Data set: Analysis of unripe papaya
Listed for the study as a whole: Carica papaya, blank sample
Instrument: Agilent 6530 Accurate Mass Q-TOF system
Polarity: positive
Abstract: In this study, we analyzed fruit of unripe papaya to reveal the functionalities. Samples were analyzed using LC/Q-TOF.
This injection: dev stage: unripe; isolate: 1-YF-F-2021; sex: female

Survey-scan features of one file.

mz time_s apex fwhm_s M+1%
477.361 2130 2.0e3 8 -
658.814 2131 2.8e3 63 -
452.327 2132 1.7e3 2 -
321.203 2133 3.0e3 5 24
311.162 2135 3.7e3 5 25
673.489 2135 2.0e3 9 -
172.100 2136 1.8e3 3 -
658.484 2136 2.7e3 45 -
580.431 2136 2.6e3 44 25
450.353 2137 1.6e3 9 -
457.278 2137 1.7e3 6 -
346.977 2139 1.7e3 5 -
292.197 2139 1.8e3 9 -
644.475 2139 1.9e3 11 -
600.447 2140 1.8e3 35 -
457.276 2140 1.9e3 5 -
659.149 2140 1.9e3 13 -
628.380 2140 1.8e3 3 -
226.179 2142 1.7e3 7 -
421.318 2143 4.0e3 23 -
172.096 2143 1.9e3 3 -
403.230 2143 1.9e3 17 -
369.576 2143 1.7e3 3 -
673.488 2143 1.8e3 6 -
447.343 2144 2.4e3 28 -
331.281 2145 3.6e3 6 33
727.594 2145 2.4e3 6 -
644.477 2146 2.1e3 9 -
313.273 2146 1.8e3 2 -
127.147 2146 1.7e3 24 -
112.086 2147 1.7e3 18 -
265.250 2147 4.2e3 7 -
180.072 2147 2.6e3 9 -
247.239 2148 1.7e3 7 -
228.193 2148 2.0e3 3 -
161.058 2148 5.5e3 8 -
292.197 2148 4.0e3 7 -
425.360 2149 1.6e3 6 -
452.328 2150 1.7e3 3 -
673.491 2150 1.9e3 9 -
659.150 2151 2.0e3 17 -
403.230 2151 1.6e3 13 -
566.091 2152 2.1e3 4 -
441.298 2153 1.8e3 3 -
452.329 2154 1.8e3 3 -
684.552 2155 1.6e3 10 -
278.209 2156 3.2e3 6 -
477.368 2156 1.6e3 3 -
427.371 2156 3.7e3 37 -
172.095 2156 2.3e3 6 -
529.416 2157 1.9e3 15 54
228.194 2157 2.9e3 13 -
628.374 2157 2.6e3 28 53
130.049 2157 1.7e3 10 -
59.060 2157 2.7e3 13 -
698.585 2157 1.6e3 28 -
444.389 2158 1.8e3 5 -
600.443 2158 1.8e3 3 -
226.181 2158 1.6e3 10 -
580.433 2158 2.3e3 11 -
566.089 2158 1.9e3 7 -
477.363 2159 1.9e3 7 -
452.328 2159 1.7e3 4 -
279.157 2159 3.0e3 11 -
509.322 2159 2.1e3 13 -
493.349 2160 2.2e3 10 -
392.285 2160 2.2e3 31 -
760.214 2160 1.9e3 12 48
629.465 2160 1.8e3 1 -
752.562 2160 1.7e3 2 -
627.211 2160 1.6e3 14 -
503.407 2161 1.6e3 7 -
373.063 2161 2.0e3 10 -
580.771 2161 1.8e3 1 -
502.405 2161 3.9e3 12 -
644.139 2161 2.3e3 25 -
493.348 2162 2.3e3 2 -
580.763 2162 1.8e3 1 63
425.362 2162 1.9e3 19 -
163.130 2162 2.4e3 17 -
566.088 2162 2.2e3 2 63
284.283 2163 1.7e3 5 -
580.432 2163 2.3e3 3 -
447.345 2163 1.8e3 16 -
312.358 2163 1.7e3 3 -
291.198 2163 3.2e3 3 -
565.758 2163 2.2e3 17 -
502.408 2164 3.6e3 13 -
419.476 2164 3.0e3 2 -
658.490 2164 2.5e3 10 91
644.487 2164 1.8e3 2 -
279.161 2165 2.8e3 2 -
566.096 2165 2.8e3 6 -
488.566 2165 2.6e3 2 -
327.254 2165 5.3e3 7 27
628.386 2165 2.2e3 2 -
644.478 2165 2.5e3 18 -
922.010 2165 2.3e3 2 -
629.470 2165 1.9e3 5 -
452.325 2165 1.8e3 5 -
626.213 2165 2.5e3 17 -
759.219 2166 2.3e3 19 -
629.457 2166 1.7e3 3 -
284.284 2166 2.2e3 2 -
312.362 2166 1.9e3 4 -
444.399 2166 1.6e3 5 -
172.132 2166 2.7e3 3 -
509.324 2166 2.1e3 1 -
580.439 2167 2.3e3 7 25
496.420 2167 1.8e3 9 -
291.196 2167 3.1e3 21 -
392.288 2167 2.0e3 10 -
493.357 2167 1.8e3 3 -
421.323 2168 4.0e3 7 -
163.131 2168 2.6e3 5 -
427.376 2168 3.0e3 4 36
580.773 2168 1.8e3 7 -
340.392 2169 3.5e3 8 -
672.524 2169 1.6e3 8 -
659.150 2169 1.6e3 5 -
368.577 2169 1.8e3 4 -
395.361 2169 1.6e3 3 -
644.473 2169 2.4e3 3 -
312.359 2169 1.7e3 5 -
373.058 2169 1.6e3 3 -
172.130 2170 1.9e3 2 -
172.096 2170 1.7e3 7 -
275.162 2170 2.0e3 39 -
509.322 2171 2.5e3 8 -
493.350 2171 2.3e3 8 -
477.366 2171 1.8e3 14 -
839.617 2171 1.7e3 4 39
644.142 2171 3.0e3 14 -
130.158 2171 1.9e3 33 -
370.428 2171 1.7e3 8 -
566.089 2172 2.2e3 4 -
658.486 2172 2.3e3 5 -
580.435 2173 2.3e3 13 -
698.584 2173 1.7e3 5 51
327.251 2173 4.8e3 8 26
644.486 2173 2.1e3 1 -
512.499 2173 3.4e3 6 44
503.409 2173 1.6e3 8 -
408.366 2174 3.1e3 17 -
759.216 2174 2.5e3 7 -
698.582 2174 1.9e3 3 -
283.278 2174 2.0e3 6 -
644.476 2174 2.1e3 3 -
226.178 2174 1.7e3 8 -
628.488 2175 2.1e3 3 -
496.419 2175 2.0e3 13 -
684.556 2175 1.6e3 8 -
340.389 2175 3.1e3 3 -
565.758 2176 2.5e3 8 -
279.158 2176 2.6e3 8 -
839.620 2176 1.7e3 5 -
163.078 2177 3.7e3 2 16
336.319 2177 1.8e3 7 -
403.231 2177 1.6e3 7 -
644.148 2177 2.8e3 3 -
364.341 2177 2.8e3 7 -
228.198 2177 2.6e3 2 -
408.371 2177 2.5e3 2 -
565.766 2177 2.3e3 2 150
629.142 2177 1.9e3 1 -
447.349 2177 1.6e3 3 -
758.227 2177 3.3e3 2 -
340.394 2177 3.1e3 8 -
427.377 2177 3.0e3 5 -
279.162 2177 2.6e3 2 -
516.426 2177 2.6e3 11 -
171.151 2177 2.4e3 3 -
658.826 2177 1.9e3 3 -
308.295 2177 1.6e3 4 -
493.358 2177 1.6e3 3 -
354.334 2178 2.9e3 8 -
628.499 2178 2.0e3 7 -
580.774 2178 1.6e3 6 -
566.427 2179 1.7e3 3 -
760.218 2179 2.1e3 17 -
239.128 2179 4.2e3 14 25
179.071 2179 2.9e3 4 -
565.758 2179 2.8e3 3 -
370.427 2179 1.6e3 3 -
59.058 2179 1.6e3 4 -
163.131 2180 2.9e3 9 -
658.493 2180 2.4e3 7 -
228.195 2180 2.7e3 2 -
629.469 2180 2.6e3 6 -
171.149 2180 2.4e3 5 -
628.376 2180 2.4e3 12 -
759.217 2180 2.1e3 2 -
275.165 2180 1.6e3 6 -
172.105 2181 1.6e3 2 -
760.224 2181 2.4e3 8 -
580.766 2181 1.7e3 7 -
447.346 2181 1.6e3 6 -
228.198 2181 2.5e3 2 -
643.815 2181 2.5e3 2 -
399.239 2181 2.3e3 7 -
